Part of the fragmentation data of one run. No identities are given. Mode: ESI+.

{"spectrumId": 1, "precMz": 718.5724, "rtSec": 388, "mz": [577.5092,184.0729,576.5020,575.5009], "RelativeIntensity": [100,19,17,10]}

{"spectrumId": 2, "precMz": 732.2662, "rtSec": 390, "mz": [184.0736,185.0764], "RelativeIntensity": [100,16]}

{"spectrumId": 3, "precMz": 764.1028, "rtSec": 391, "mz": [623.5033,579.5322,184.0732,185.0778,721.4969,736.5792,601.5195], "RelativeIntensity": [100,67,16,7,5,5,4]}

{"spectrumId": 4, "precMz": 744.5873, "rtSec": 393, "mz": [603.5255,602.5234,601.5178], "RelativeIntensity": [100,16,11]}

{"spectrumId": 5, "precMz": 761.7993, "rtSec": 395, "mz": [184.0721,185.0743,759.1575,124.9996,184.8566,86.0972,184.9606,523.3573], "RelativeIntensity": [100,43,23,12,8,5,5,4]}

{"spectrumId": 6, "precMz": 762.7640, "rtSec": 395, "mz": [184.0722,185.0749,186.0768,760.1567,124.9994], "RelativeIntensity": [100,58,36,13,9]}

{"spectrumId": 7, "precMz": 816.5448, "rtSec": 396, "mz": [816.5502,675.5312,631.5669], "RelativeIntensity": [100,65,21]}

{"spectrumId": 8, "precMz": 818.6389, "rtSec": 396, "mz": [760.5847,818.6351,184.0727,677.5450], "RelativeIntensity": [100,27,13,4]}

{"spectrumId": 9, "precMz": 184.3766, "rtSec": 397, "mz": [86.0971,125.0002,71.0723,82.9969,98.9844,166.0658,124.0278], "RelativeIntensity": [100,80,50,49,24,15,13]}

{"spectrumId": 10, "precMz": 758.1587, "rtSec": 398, "mz": [184.0720,185.0761], "RelativeIntensity": [100,6]}

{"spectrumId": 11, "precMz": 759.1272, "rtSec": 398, "mz": [184.0722,185.0731], "RelativeIntensity": [100,12]}

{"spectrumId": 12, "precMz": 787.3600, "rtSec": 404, "mz": [184.0724,185.0747,785.0907,124.9997,184.9619,523.3582,86.0974], "RelativeIntensity": [100,30,16,10,5,4,4]}

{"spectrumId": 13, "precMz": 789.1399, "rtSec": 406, "mz": [184.0733,185.0763,186.0778,124.9996], "RelativeIntensity": [100,34,16,4]}

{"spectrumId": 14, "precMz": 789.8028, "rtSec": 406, "mz": [184.0726,185.0759,186.0770,787.0861,187.0798], "RelativeIntensity": [100,51,38,9,5]}

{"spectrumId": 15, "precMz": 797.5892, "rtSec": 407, "mz": [786.5977,797.5868,184.0718,628.5449,749.5153,625.5165,787.6098,656.5626], "RelativeIntensity": [100,56,15,11,9,9,6,4]}

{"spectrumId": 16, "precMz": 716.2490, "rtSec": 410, "mz": [575.5034], "RelativeIntensity": [100]}

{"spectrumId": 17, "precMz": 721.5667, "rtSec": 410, "mz": [721.5667,580.5284,578.5201,579.5260,184.0729], "RelativeIntensity": [100,72,19,18,9]}

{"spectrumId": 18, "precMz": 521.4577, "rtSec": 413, "mz": [521.4570,265.2724,264.2700,503.4973,283.2829,282.2821,237.2402,236.2379,491.5013,253.2703,252.2664,519.8276,491.5247,519.7858], "RelativeIntensity": [100,21,19,6,3,3,3,2,2,2,2,1,1,1]}

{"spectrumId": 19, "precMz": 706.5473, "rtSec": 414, "mz": [565.5151,184.0727], "RelativeIntensity": [100,15]}

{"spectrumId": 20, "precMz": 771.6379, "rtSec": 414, "mz": [630.5443,628.5363,629.5396,184.0723], "RelativeIntensity": [100,24,22,14]}

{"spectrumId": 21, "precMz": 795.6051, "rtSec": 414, "mz": [654.5519,653.5448], "RelativeIntensity": [100,10]}

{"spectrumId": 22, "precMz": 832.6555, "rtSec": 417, "mz": [774.6005,832.6490,184.0723,745.5606,604.5356], "RelativeIntensity": [100,58,14,8,8]}

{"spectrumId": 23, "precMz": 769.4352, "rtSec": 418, "mz": [628.5362,627.5332,341.3046,342.3084,630.1840], "RelativeIntensity": [100,37,16,15,5]}

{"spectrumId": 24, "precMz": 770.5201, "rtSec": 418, "mz": [629.5408,628.5390,627.5351,342.3092,341.3058,343.3122], "RelativeIntensity": [100,31,19,10,8,6]}

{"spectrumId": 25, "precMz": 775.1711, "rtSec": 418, "mz": [184.0734,185.0763], "RelativeIntensity": [100,12]}

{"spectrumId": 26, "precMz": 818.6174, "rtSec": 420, "mz": [677.5515,760.5850,184.0729,633.5804], "RelativeIntensity": [100,36,10,9]}

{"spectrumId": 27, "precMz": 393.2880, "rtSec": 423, "mz": [149.0226,393.2895,150.0282,151.0273,279.1588,169.0379,167.0209,149.0472,71.0864,250.1212,114.1380], "RelativeIntensity": [100,92,72,52,14,10,9,8,8,5,5]}

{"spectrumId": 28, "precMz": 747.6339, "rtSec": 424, "mz": [747.6231,606.5435,184.0722,604.5370,605.5403], "RelativeIntensity": [100,56,22,12,10]}

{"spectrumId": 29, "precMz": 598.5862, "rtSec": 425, "mz": [598.5804,59.0724,580.5908,580.5527], "RelativeIntensity": [100,11,10,5]}

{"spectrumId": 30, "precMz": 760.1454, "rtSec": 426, "mz": [184.0733,185.0759], "RelativeIntensity": [100,10]}

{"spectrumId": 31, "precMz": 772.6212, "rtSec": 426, "mz": [631.5568,630.5531,629.5496], "RelativeIntensity": [100,16,10]}

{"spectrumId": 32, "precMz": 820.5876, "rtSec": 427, "mz": [762.6023,820.5941,679.5666,184.0732,393.3347], "RelativeIntensity": [100,82,77,12,5]}

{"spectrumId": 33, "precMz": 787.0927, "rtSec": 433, "mz": [184.0728,185.0760], "RelativeIntensity": [100,13]}

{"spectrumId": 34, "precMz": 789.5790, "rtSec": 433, "mz": [184.0728,185.0753,787.1020,124.9999,525.3722,184.9627], "RelativeIntensity": [100,39,21,9,5,5]}

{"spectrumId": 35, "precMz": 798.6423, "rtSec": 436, "mz": [657.5717,780.6340,656.5696,655.5641,618.5821,600.5717], "RelativeIntensity": [100,22,15,9,8,8]}

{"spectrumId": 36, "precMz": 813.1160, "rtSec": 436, "mz": [184.0727,185.0751,810.6003,811.6036,788.6145], "RelativeIntensity": [100,18,5,4,4]}

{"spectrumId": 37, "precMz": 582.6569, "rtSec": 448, "mz": [547.4706,313.2746,547.4980,311.2594,309.2367,59.0627,565.4497,326.3154,339.2826,285.2397,549.4810,564.5037,565.4993,564.5724,523.3882,519.4756,341.3039,549.5108,95.0912,298.2778,165.0941], "RelativeIntensity": [100,96,47,46,34,31,29,29,28,21,21,17,13,13,12,12,10,8,7,6,5]}

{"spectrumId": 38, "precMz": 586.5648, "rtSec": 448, "mz": [551.4951,313.2695,314.2773,286.2461,340.2936,312.2624,315.2805,341.2967,569.5062,287.2489,285.2437,311.2591,339.2904,550.4929], "RelativeIntensity": [100,18,17,13,13,13,11,11,9,8,8,6,6,4]}

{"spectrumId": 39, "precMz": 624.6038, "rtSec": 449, "mz": [624.6022,353.2686,547.4745,59.0626,381.3026,325.2378,548.5383,607.4906,606.5885,589.5035,237.2165], "RelativeIntensity": [100,61,25,12,11,10,5,3,3,3,3]}

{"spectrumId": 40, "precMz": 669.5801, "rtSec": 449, "mz": [669.5839,651.5744,651.6376,341.2907,651.5168,313.2442,311.2462,340.3032,312.2484,550.5369,549.5372,651.6025,550.4922,549.4893,548.5666,103.0910,102.1285,173.1266,339.3030,311.2188,339.2893,171.0766,312.3091,266.2937,102.0853,340.2794,264.2811], "RelativeIntensity": [100,34,23,22,12,10,10,10,9,9,9,7,7,7,7,6,6,6,5,5,4,4,3,3,3,2,2]}

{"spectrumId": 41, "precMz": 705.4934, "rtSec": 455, "mz": [313.2728,314.2763,392.2935,564.5439,393.2963,184.0736,437.2802,687.5477,341.3034,436.2827,308.3032,495.2654], "RelativeIntensity": [100,84,53,51,51,12,8,6,6,6,4,4]}

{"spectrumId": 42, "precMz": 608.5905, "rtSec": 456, "mz": [496.2662,552.3281,495.2680,440.2009,384.1377,439.1968,551.3247,313.2739,328.0938,590.5842,606.4379,327.0745,591.4984], "RelativeIntensity": [100,87,30,24,15,12,8,6,5,5,4,4,4]}

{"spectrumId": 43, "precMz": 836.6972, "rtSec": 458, "mz": [777.5966,653.6028,776.5882,652.5933], "RelativeIntensity": [100,53,11,10]}

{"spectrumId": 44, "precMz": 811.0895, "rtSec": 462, "mz": [751.5773,627.5865,752.5910,184.0726,669.5853,628.5823,626.5859,670.5812,630.6042,752.5282,786.6282,750.5884,648.6389], "RelativeIntensity": [100,71,26,20,18,14,10,8,7,7,5,5,5]}

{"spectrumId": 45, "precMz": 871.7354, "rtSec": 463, "mz": [813.6847,871.7335,184.0730], "RelativeIntensity": [100,19,14]}

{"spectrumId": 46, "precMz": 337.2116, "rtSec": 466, "mz": [59.0626,337.2151,279.0952], "RelativeIntensity": [100,56,4]}

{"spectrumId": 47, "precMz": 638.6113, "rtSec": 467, "mz": [603.5267,339.2852,340.2931,621.5380,341.2972,620.5984,338.2769,313.2734,365.3025,337.2744,314.2769], "RelativeIntensity": [100,24,23,21,15,13,11,6,5,5,5]}

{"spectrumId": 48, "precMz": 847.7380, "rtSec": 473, "mz": [789.6846,847.7294,706.5843,184.0728,804.5589,760.5882], "RelativeIntensity": [100,27,21,18,7,5]}

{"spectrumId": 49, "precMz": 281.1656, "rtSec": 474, "mz": [151.0279,150.0262,149.0228,281.1638,207.0927,206.0924,122.0316], "RelativeIntensity": [100,85,65,29,19,8,4]}

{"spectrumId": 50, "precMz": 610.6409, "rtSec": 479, "mz": [575.5062,339.2878,311.2562,313.2758,577.5173,593.5000,592.5806,354.3459,592.6074,355.0722,237.2258,337.2784], "RelativeIntensity": [100,65,33,24,17,10,8,7,6,6,6,5]}

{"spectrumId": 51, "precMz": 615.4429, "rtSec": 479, "mz": [580.5295,315.2808,341.2963,314.2776,340.2938,342.2981,316.2833,579.5255,598.5368,313.2747,578.5226,339.2889], "RelativeIntensity": [100,26,26,25,18,14,12,11,11,9,8,7]}

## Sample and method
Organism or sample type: Homo sapiens
Dose: 200 µM oleate for 24 h
Material: HuH-7_Lok liver cell line cells
Strain: HuH-7_Lok
Genotype: PNPLA3 I148M variant overexpression
Treatment: BSA-oleate
Medium: delipidated serum DMEM
Dataset: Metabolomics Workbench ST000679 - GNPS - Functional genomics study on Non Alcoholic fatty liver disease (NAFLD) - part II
